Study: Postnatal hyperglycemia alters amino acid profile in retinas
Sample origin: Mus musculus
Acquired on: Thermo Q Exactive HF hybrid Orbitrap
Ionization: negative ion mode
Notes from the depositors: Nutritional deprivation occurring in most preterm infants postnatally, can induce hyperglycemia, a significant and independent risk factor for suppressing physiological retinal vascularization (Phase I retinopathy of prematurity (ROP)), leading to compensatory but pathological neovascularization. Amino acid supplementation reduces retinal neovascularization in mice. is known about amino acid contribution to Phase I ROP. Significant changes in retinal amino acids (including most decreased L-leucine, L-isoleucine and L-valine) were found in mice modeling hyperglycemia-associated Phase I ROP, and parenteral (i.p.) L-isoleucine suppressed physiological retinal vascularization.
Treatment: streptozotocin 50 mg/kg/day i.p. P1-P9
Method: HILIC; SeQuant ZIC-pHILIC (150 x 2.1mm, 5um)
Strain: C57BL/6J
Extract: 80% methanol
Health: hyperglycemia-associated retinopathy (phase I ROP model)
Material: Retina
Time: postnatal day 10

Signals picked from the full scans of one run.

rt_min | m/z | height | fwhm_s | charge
11.98 | 257.0444 | 3.0e4 | 12 | -
11.98 | 321.1299 | 2.7e4 | 14 | -
11.98 | 136.0426 | 2.1e4 | 14 | -
11.98 | 530.1517 | 2.1e4 | 6 | -
12.00 | 324.0568 | 1.6e5 | 14 | 1
12.00 | 347.0857 | 1.0e5 | 12 | -
12.00 | 194.0119 | 9.0e4 | 12 | -
12.00 | 308.0983 | 8.5e4 | 12 | -
12.00 | 206.0120 | 7.5e4 | 14 | -
12.00 | 296.0207 | 6.3e4 | 9 | -
12.00 | 136.0360 | 4.7e4 | 11 | -
12.00 | 308.0620 | 4.4e4 | 11 | -
12.00 | 261.0723 | 4.3e4 | 12 | -
12.00 | 202.0346 | 3.8e4 | 10 | -
12.00 | 186.0398 | 3.7e4 | 14 | -
12.00 | 77.0273 | 3.2e4 | 14 | -
12.00 | 309.0540 | 3.2e4 | 10 | -
12.00 | 440.1545 | 2.5e4 | 12 | -
12.00 | 254.0335 | 2.5e4 | 10 | -
12.00 | 192.9873 | 2.4e4 | 14 | -
12.00 | 294.0409 | 2.0e4 | 11 | -
12.00 | 75.0206 | 2.0e4 | 11 | -
12.03 | 343.0196 | 1.3e5 | 9 | -
12.03 | 248.9831 | 1.1e5 | 12 | -
12.03 | 362.0492 | 8.9e4 | 12 | -
12.03 | 174.0160 | 6.7e4 | 20 | -
12.03 | 369.0677 | 6.1e4 | 9 | -
12.03 | 170.9646 | 6.0e4 | 9 | -
12.03 | 504.0773 | 5.9e4 | 12 | -
12.03 | 474.1463 | 5.9e4 | 10 | -
12.03 | 74.0119 | 5.6e4 | 12 | -
12.03 | 323.0551 | 4.5e4 | 12 | -
12.03 | 401.0251 | 4.2e4 | 11 | -
12.03 | 444.0673 | 3.5e4 | 8 | -
12.03 | 190.0346 | 2.8e4 | 28 | -
12.03 | 132.0845 | 2.7e4 | 24 | -
12.03 | 339.0627 | 2.6e4 | 15 | -
12.03 | 72.0079 | 2.1e4 | 38 | -
12.03 | 212.9616 | 2.1e4 | 11 | -
12.03 | 212.5065 | 2.1e4 | 16 | -
12.03 | 217.0821 | 2.0e4 | 15 | -
12.03 | 287.1009 | 2.0e4 | 17 | -
12.03 | 175.0459 | 2.0e4 | 6 | -
12.03 | 478.0899 | 1.9e4 | 9 | -
12.06 | 386.0620 | 1.2e5 | 11 | -
12.06 | 363.0333 | 1.1e5 | 14 | 1
12.06 | 116.0453 | 9.2e4 | 15 | -
12.06 | 236.0299 | 7.3e4 | 14 | -
12.06 | 429.1038 | 5.5e4 | 11 | -
12.06 | 254.0148 | 5.1e4 | 15 | -
12.06 | 223.0386 | 4.9e4 | 12 | -
12.06 | 211.0005 | 4.7e4 | 18 | -
12.06 | 104.0147 | 4.3e4 | 8 | -
12.06 | 305.9951 | 3.4e4 | 12 | -
12.06 | 222.0434 | 2.4e4 | 13 | -
12.06 | 191.0550 | 2.4e4 | 13 | -
12.06 | 296.0619 | 2.3e4 | 9 | -
12.06 | 276.0486 | 1.8e4 | 9 | -
12.06 | 209.0117 | 1.8e4 | 15 | -
12.08 | 362.0314 | 1.3e5 | 12 | -
12.08 | 214.1037 | 5.0e4 | 13 | -
12.08 | 411.0907 | 3.3e4 | 11 | -
12.08 | 454.1331 | 3.0e4 | 9 | -
12.08 | 304.0782 | 2.7e4 | 17 | -
12.08 | 140.0106 | 2.7e4 | 14 | -
12.08 | 68.0493 | 2.3e4 | 21 | -
12.08 | 210.0326 | 2.1e4 | 12 | -
12.08 | 489.1395 | 2.1e4 | 12 | -
12.08 | 302.0726 | 2.0e4 | 12 | -
12.08 | 326.1103 | 2.0e4 | 15 | -
12.11 | 108.0412 | 1.3e5 | 14 | -
12.11 | 495.0424 | 8.1e4 | 9 | -
12.11 | 456.0657 | 7.0e4 | 9 | -
12.11 | 182.0118 | 6.8e4 | 12 | -
12.11 | 192.0128 | 6.8e4 | 16 | -
12.11 | 146.0270 | 4.6e4 | 22 | -
12.11 | 177.0393 | 4.6e4 | 22 | -
12.11 | 144.0267 | 4.2e4 | 12 | -
12.11 | 214.1056 | 4.1e4 | 12 | -
12.11 | 145.0509 | 4.0e4 | 8 | -
12.11 | 150.9933 | 3.2e4 | 17 | -
12.11 | 249.9841 | 3.1e4 | 14 | -
12.11 | 223.0451 | 2.7e4 | 22 | -
12.11 | 215.0449 | 2.5e4 | 14 | -
12.11 | 91.0287 | 2.2e4 | 8 | -
12.11 | 553.0480 | 2.1e4 | 7 | -
12.11 | 149.0443 | 1.8e4 | 16 | -
12.13 | 239.0766 | 1.0e5 | 14 | 1
12.13 | 166.0135 | 7.1e4 | 19 | -
12.13 | 489.1604 | 6.1e4 | 9 | -
12.13 | 307.1144 | 6.1e4 | 18 | 1
12.13 | 430.1019 | 5.6e4 | 11 | 1
12.13 | 366.0497 | 4.5e4 | 14 | -
12.13 | 446.1179 | 4.4e4 | 9 | -
12.13 | 538.0845 | 4.0e4 | 12 | -
12.13 | 119.0338 | 3.1e4 | 55 | -
12.13 | 260.0228 | 3.1e4 | 19 | -
12.13 | 344.1194 | 3.0e4 | 10 | -
12.13 | 445.0515 | 2.8e4 | 10 | -
12.13 | 122.0235 | 2.7e4 | 20 | -
12.13 | 336.0391 | 2.1e4 | 12 | -
12.16 | 194.0241 | 1.6e5 | 17 | -
12.16 | 162.0397 | 1.2e5 | 18 | -
12.16 | 381.0434 | 1.0e5 | 15 | -
12.16 | 382.0449 | 9.5e4 | 16 | -
12.16 | 514.0536 | 5.1e4 | 11 | -
12.16 | 401.0056 | 5.0e4 | 12 | -
12.16 | 448.0428 | 2.6e4 | 13 | -
12.16 | 88.9868 | 2.5e4 | 35 | -
12.16 | 91.0387 | 2.0e4 | 10 | -
12.16 | 112.0176 | 2.0e4 | 16 | -
12.16 | 144.0291 | 1.9e4 | 18 | -
12.16 | 389.1442 | 1.8e4 | 9 | -
12.18 | 259.0219 | 7.5e4 | 14 | -
12.18 | 191.9962 | 4.9e4 | 18 | -
12.18 | 399.1189 | 4.4e4 | 17 | -
12.18 | 260.0579 | 3.4e4 | 11 | -
12.18 | 598.1405 | 3.2e4 | 9 | -
12.18 | 647.0650 | 3.2e4 | 9 | -
12.18 | 221.0659 | 2.6e4 | 34 | -
12.18 | 345.0101 | 2.5e4 | 13 | -
12.18 | 425.0841 | 2.2e4 | 10 | -
12.18 | 189.0031 | 2.1e4 | 17 | -
12.18 | 136.5474 | 1.8e4 | 14 | -
12.18 | 247.0484 | 1.8e4 | 16 | -
12.20 | 429.0578 | 8.5e4 | 13 | 1
12.20 | 515.0556 | 7.2e4 | 13 | 1
12.20 | 428.0261 | 5.0e4 | 14 | -
12.20 | 111.0188 | 4.6e4 | 27 | -
12.20 | 449.1147 | 2.7e4 | 13 | -
12.20 | 597.0740 | 2.6e4 | 10 | -
12.20 | 323.0914 | 2.2e4 | 16 | -
12.20 | 548.1499 | 2.0e4 | 10 | -
12.20 | 471.0655 | 1.8e4 | 8 | -
12.20 | 605.8067 | 1.8e4 | 11 | -
12.23 | 296.0860 | 5.5e4 | 14 | -
12.23 | 243.0980 | 4.2e4 | 14 | -
12.23 | 485.1401 | 4.1e4 | 8 | -
12.23 | 533.0662 | 4.1e4 | 13 | 1
12.23 | 421.0639 | 3.7e4 | 10 | -
12.23 | 250.0927 | 3.6e4 | 15 | -
12.23 | 256.0934 | 2.7e4 | 13 | -
12.23 | 275.1011 | 2.4e4 | 14 | -
12.23 | 549.1003 | 2.2e4 | 8 | -
12.25 | 192.0171 | 8.2e4 | 13 | -
12.25 | 146.9962 | 7.2e4 | 20 | -
12.25 | 232.0098 | 7.1e4 | 14 | -
12.25 | 628.0562 | 6.8e4 | 17 | 1
12.25 | 120.9796 | 2.3e4 | 13 | -
12.25 | 211.0246 | 2.1e4 | 13 | -
12.25 | 338.0549 | 1.8e4 | 12 | -
12.25 | 222.0070 | 1.8e4 | 20 | -
12.27 | 278.0336 | 8.8e4 | 30 | 1
12.27 | 185.0558 | 6.7e4 | 12 | -
12.27 | 322.0440 | 2.0e4 | 15 | -
12.30 | 103.0389 | 9.5e4 | 21 | -
12.30 | 251.0031 | 5.2e4 | 15 | -
12.30 | 360.0158 | 2.5e4 | 9 | -
12.30 | 400.0552 | 2.4e4 | 16 | -
12.30 | 246.9675 | 2.1e4 | 13 | -
12.30 | 328.9805 | 2.1e4 | 13 | -
12.30 | 466.1314 | 2.0e4 | 15 | -
12.30 | 91.0388 | 1.8e4 | 9 | -
12.32 | 117.0406 | 6.0e4 | 14 | -
12.32 | 306.0661 | 4.0e4 | 15 | 2
12.32 | 317.0275 | 3.9e4 | 8 | -
12.32 | 196.0694 | 3.9e4 | 16 | -
12.34 | 361.0176 | 1.3e5 | 12 | 1
12.34 | 379.0281 | 9.2e4 | 12 | 1
12.34 | 107.0351 | 7.5e4 | 7 | -
12.34 | 397.1297 | 2.8e4 | 20 | -
12.34 | 283.0978 | 1.9e4 | 15 | -
12.34 | 91.0289 | 1.7e4 | 6 | -
12.36 | 334.1253 | 1.6e5 | 13 | 1
12.36 | 339.0566 | 2.8e4 | 18 | -
12.36 | 148.0425 | 2.4e4 | 30 | -
12.38 | 172.9569 | 1.4e5 | 14 | -
12.38 | 367.0514 | 6.5e4 | 24 | -
12.38 | 176.0271 | 3.0e4 | 5 | -
12.38 | 154.9462 | 1.8e4 | 11 | -
12.38 | 317.1098 | 1.7e4 | 12 | -
12.41 | 526.1526 | 2.0e4 | 12 | -
12.43 | 171.0401 | 1.2e5 | 15 | 1
12.43 | 341.1085 | 7.6e4 | 23 | 1
12.43 | 260.0884 | 6.9e4 | 18 | 1
12.43 | 243.0270 | 6.2e4 | 12 | -
12.43 | 218.0299 | 2.6e4 | 49 | -
12.45 | 189.0507 | 5.8e4 | 15 | -
12.45 | 551.1468 | 4.6e4 | 11 | 1
12.45 | 162.9590 | 2.1e4 | 11 | -
12.45 | 313.0037 | 2.1e4 | 42 | -
12.45 | 122.9664 | 2.0e4 | 18 | -
12.45 | 166.9563 | 1.9e4 | 19 | -
12.47 | 533.1362 | 5.7e4 | 11 | 1
12.47 | 385.0622 | 4.7e4 | 25 | -
12.47 | 147.0396 | 3.4e4 | 14 | -
12.47 | 156.9419 | 2.4e4 | 15 | -
12.47 | 173.0152 | 2.0e4 | 11 | -
12.47 | 294.9930 | 1.9e4 | 27 | -
12.50 | 229.0823 | 1.3e5 | 13 | 1
12.50 | 166.0532 | 1.0e5 | 211 | -
12.50 | 382.9953 | 5.1e4 | 14 | -
12.50 | 364.9845 | 4.5e4 | 14 | -
12.50 | 192.9720 | 2.7e4 | 11 | -
12.50 | 337.0409 | 2.6e4 | 22 | -
12.50 | 423.0387 | 2.5e4 | 11 | -
12.50 | 390.9812 | 2.5e4 | 20 | -
12.52 | 152.9794 | 9.2e4 | 13 | -
12.52 | 213.0008 | 3.0e4 | 15 | -
12.52 | 293.0123 | 2.8e4 | 14 | -
12.52 | 441.0492 | 2.0e4 | 11 | -
12.54 | 105.9347 | 1.5e5 | 51 | -
12.54 | 190.9722 | 4.2e4 | 25 | -
12.54 | 146.9974 | 3.0e4 | 34 | -
12.54 | 128.9923 | 2.2e4 | 22 | -
12.56 | 316.0339 | 4.6e4 | 29 | -
12.56 | 201.9853 | 4.1e4 | 10 | -
12.56 | 130.9974 | 2.6e4 | 26 | -
12.59 | 233.0772 | 1.5e5 | 15 | 1
12.59 | 210.0328 | 1.4e5 | 23 | 1
12.59 | 167.9961 | 9.0e4 | 14 | -
12.59 | 275.1245 | 6.4e4 | 11 | -
12.59 | 191.0670 | 5.1e4 | 20 | -
12.59 | 208.0454 | 5.0e4 | 20 | -
12.59 | 147.0615 | 3.5e4 | 11 | -
12.59 | 354.0205 | 2.9e4 | 10 | -
12.59 | 94.9964 | 2.6e4 | 15 | -
12.59 | 129.0450 | 2.6e4 | 11 | -
12.59 | 355.0516 | 2.1e4 | 21 | -
12.59 | 209.0848 | 1.8e4 | 11 | -
12.61 | 85.0283 | 1.5e5 | 35 | -
12.61 | 83.0126 | 4.7e4 | 24 | -
12.61 | 191.0658 | 4.6e4 | 19 | -
12.61 | 92.0242 | 3.5e4 | 52 | -
12.61 | 161.0080 | 3.3e4 | 16 | -
12.61 | 240.0177 | 3.2e4 | 22 | -
12.61 | 231.0268 | 2.0e4 | 15 | -
12.64 | 444.0316 | 5.5e4 | 10 | -
12.64 | 350.0490 | 4.9e4 | 12 | -
12.64 | 268.0856 | 3.8e4 | 12 | -
12.64 | 241.0295 | 3.0e4 | 14 | -
12.64 | 332.0385 | 2.9e4 | 11 | -
12.64 | 96.9589 | 2.2e4 | 46 | -
12.66 | 303.0125 | 1.3e5 | 10 | -
12.66 | 193.0230 | 7.6e4 | 23 | -
12.66 | 340.9972 | 3.4e4 | 9 | -
12.66 | 86.0236 | 2.3e4 | 25 | -
12.66 | 87.0220 | 1.9e4 | 20 | -
12.68 | 391.0326 | 1.7e5 | 8 | 1
12.68 | 161.9927 | 1.6e5 | 15 | -
12.68 | 217.9884 | 7.5e4 | 14 | -
12.68 | 107.0351 | 6.7e4 | 15 | -
12.68 | 223.9935 | 6.0e4 | 15 | -
12.68 | 422.0498 | 4.9e4 | 8 | -
12.68 | 390.0362 | 4.9e4 | 6 | -
12.68 | 275.0817 | 4.1e4 | 16 | -
12.68 | 173.0670 | 4.0e4 | 14 | -
12.68 | 129.0443 | 3.0e4 | 30 | -
12.68 | 128.9913 | 2.7e4 | 32 | -
12.68 | 91.0389 | 2.6e4 | 19 | -
12.68 | 421.1227 | 2.4e4 | 6 | -
12.68 | 661.0473 | 2.1e4 | 9 | -
12.71 | 280.1034 | 1.4e5 | 13 | 1
12.71 | 421.0386 | 7.2e4 | 18 | -
12.71 | 408.0464 | 5.0e4 | 8 | -
12.71 | 297.9551 | 4.8e4 | 12 | -
12.71 | 148.9635 | 2.4e4 | 13 | -
12.71 | 195.9684 | 2.0e4 | 16 | -
12.73 | 427.0533 | 1.5e5 | 9 | 1
12.73 | 240.0370 | 5.0e4 | 15 | 1
12.73 | 439.0492 | 4.7e4 | 19 | -
12.73 | 520.0268 | 3.8e4 | 8 | -
12.73 | 463.0638 | 3.4e4 | 13 | -
12.73 | 426.0573 | 3.1e4 | 10 | -
12.73 | 759.0241 | 1.9e4 | 7 | -
12.75 | 259.9703 | 1.1e5 | 15 | -
12.75 | 379.0078 | 1.1e5 | 10 | -
12.75 | 141.0077 | 7.0e4 | 15 | -
12.75 | 357.9475 | 6.3e4 | 15 | -
12.75 | 370.0307 | 4.6e4 | 15 | -
12.75 | 425.0381 | 3.4e4 | 8 | -
12.75 | 618.0041 | 3.4e4 | 7 | -
12.75 | 337.0111 | 2.9e4 | 12 | -
12.75 | 197.1034 | 2.7e4 | 14 | -
12.75 | 366.9735 | 2.6e4 | 8 | -
12.75 | 498.9665 | 2.0e4 | 10 | -
12.75 | 384.9847 | 1.9e4 | 12 | -
12.75 | 180.0034 | 1.9e4 | 18 | -
12.75 | 407.0272 | 1.8e4 | 8 | -
12.77 | 298.0235 | 9.1e4 | 17 | 1
12.77 | 93.0177 | 3.5e4 | 20 | -
12.77 | 715.9809 | 2.9e4 | 8 | -
12.77 | 378.0805 | 2.8e4 | 9 | -
12.77 | 377.9215 | 1.8e4 | 9 | -
12.79 | 219.9774 | 1.1e5 | 13 | -
12.79 | 261.0283 | 8.4e4 | 15 | -
12.79 | 476.9847 | 4.8e4 | 9 | -
12.79 | 574.9616 | 4.2e4 | 9 | -
12.79 | 314.0185 | 3.7e4 | 19 | -
12.79 | 136.0321 | 2.1e4 | 23 | -
12.79 | 396.0004 | 1.7e4 | 11 | -
12.81 | 96.9593 | 1.6e5 | 6 | -
12.81 | 433.9421 | 8.6e4 | 14 | -
12.81 | 672.9397 | 5.3e4 | 9 | -
12.81 | 813.9587 | 3.6e4 | 6 | -
12.81 | 245.0062 | 2.7e4 | 13 | -
12.83 | 194.8959 | 1.0e5 | 16 | -
12.83 | 404.9837 | 4.0e4 | 13 | -
12.83 | 770.9166 | 3.5e4 | 9 | -
12.83 | 91.0386 | 2.5e4 | 20 | -
12.83 | 239.0159 | 2.4e4 | 12 | -
12.83 | 280.0352 | 2.0e4 | 13 | -
12.86 | 420.0213 | 1.5e5 | 10 | 1
12.86 | 78.9703 | 8.4e4 | 18 | -
12.86 | 135.0173 | 7.3e4 | 5 | -
12.86 | 386.9735 | 6.2e4 | 10 | -
12.86 | 152.9259 | 4.9e4 | 38 | -
12.86 | 424.9653 | 4.0e4 | 10 | -
12.86 | 219.0615 | 3.5e4 | 19 | -
12.86 | 457.8877 | 1.9e4 | 12 | -
12.86 | 235.1697 | 1.8e4 | 41 | -
12.88 | 118.9503 | 9.6e4 | 35 | -
12.88 | 531.9193 | 9.5e4 | 14 | -
12.88 | 158.9242 | 8.3e4 | 12 | -
12.88 | 294.9272 | 7.8e4 | 14 | -
12.88 | 180.9509 | 6.1e4 | 34 | -
12.88 | 136.9609 | 5.8e4 | 35 | -
12.88 | 304.9912 | 4.7e4 | 13 | -
12.88 | 178.9391 | 4.0e4 | 17 | -
12.88 | 455.9241 | 3.9e4 | 18 | -
12.88 | 275.0405 | 2.4e4 | 15 | -
12.90 | 488.8772 | 1.4e5 | 14 | -
12.90 | 163.0237 | 9.8e4 | 17 | -
12.90 | 629.8963 | 4.6e4 | 12 | -
12.90 | 193.0344 | 4.0e4 | 38 | -
12.90 | 727.8734 | 3.1e4 | 12 | -
12.90 | 181.0132 | 2.5e4 | 16 | -
12.90 | 553.9014 | 2.2e4 | 23 | -
12.90 | 167.0008 | 2.0e4 | 15 | -
12.90 | 552.9531 | 2.0e4 | 10 | -
12.93 | 80.9640 | 9.5e4 | 53 | -
12.93 | 78.9450 | 8.5e4 | 22 | -
12.93 | 194.9940 | 6.9e4 | 19 | -
12.93 | 217.0548 | 4.3e4 | 7 | -
12.93 | 586.8544 | 3.8e4 | 14 | -
12.93 | 651.8785 | 1.9e4 | 23 | -
12.93 | 749.8561 | 1.8e4 | 14 | -
12.95 | 610.7998 | 9.6e4 | 14 | -
12.95 | 454.9759 | 6.9e4 | 13 | -
12.95 | 432.8560 | 4.8e4 | 31 | -
12.95 | 608.8364 | 3.1e4 | 18 | -
12.95 | 555.8646 | 2.6e4 | 12 | -
12.95 | 221.9835 | 2.5e4 | 19 | -
12.95 | 279.3448 | 2.0e4 | 24 | -
12.95 | 392.9043 | 1.9e4 | 21 | -
12.98 | 328.9678 | 3.6e4 | 8 | -
12.98 | 261.0376 | 3.4e4 | 11 | -
12.98 | 601.1389 | 2.8e4 | 19 | -
13.00 | 217.0552 | 7.0e4 | 11 | -
13.00 | 114.9800 | 4.8e4 | 12 | -
13.00 | 222.8615 | 3.6e4 | 22 | -
13.00 | 169.9930 | 1.8e4 | 16 | -
13.02 | 510.8589 | 6.9e4 | 20 | -
13.02 | 262.0022 | 6.1e4 | 16 | -
13.02 | 97.0205 | 3.4e4 | 22 | -
13.02 | 351.0372 | 3.3e4 | 22 | -
13.02 | 137.0264 | 2.9e4 | 18 | -
13.02 | 632.7823 | 2.6e4 | 15 | -
13.02 | 133.4355 | 2.5e4 | 16 | -
13.02 | 431.0357 | 2.1e4 | 12 | -
13.02 | 132.5921 | 2.0e4 | 9 | -
13.02 | 461.7720 | 1.9e4 | 24 | -
13.02 | 189.0030 | 1.9e4 | 30 | -
13.02 | 353.5429 | 1.8e4 | 32 | -
13.04 | 266.9673 | 1.3e5 | 16 | -
13.04 | 274.0249 | 1.0e5 | 11 | -
13.04 | 238.9763 | 9.9e4 | 13 | -
13.04 | 267.0354 | 4.9e4 | 12 | -
13.04 | 90.0266 | 4.6e4 | 159 | -
13.04 | 534.8046 | 3.2e4 | 21 | -
13.04 | 532.8412 | 3.1e4 | 26 | -
13.04 | 533.0957 | 2.2e4 | 11 | -
13.04 | 237.9800 | 2.1e4 | 15 | -
13.04 | 628.5195 | 2.0e4 | 22 | -
13.04 | 364.9441 | 2.0e4 | 16 | -
13.06 | 72.9919 | 6.7e4 | 15 | -
13.06 | 164.9852 | 3.0e4 | 19 | -
13.06 | 221.9461 | 2.7e4 | 11 | -
13.06 | 280.9733 | 2.1e4 | 13 | -
13.06 | 905.0528 | 1.9e4 | 16 | -
13.09 | 905.0678 | 2.3e4 | 26 | -
13.11 | 252.9726 | 3.4e4 | 13 | -
13.11 | 154.9951 | 3.1e4 | 11 | -
13.11 | 126.0298 | 1.8e4 | 15 | -
13.13 | 96.9857 | 1.6e5 | 7 | -
13.13 | 255.0746 | 4.8e4 | 16 | -
13.13 | 308.9917 | 3.9e4 | 11 | -
13.13 | 225.9842 | 3.8e4 | 16 | -
13.13 | 308.9680 | 3.8e4 | 13 | -
13.13 | 93.0177 | 3.4e4 | 15 | -
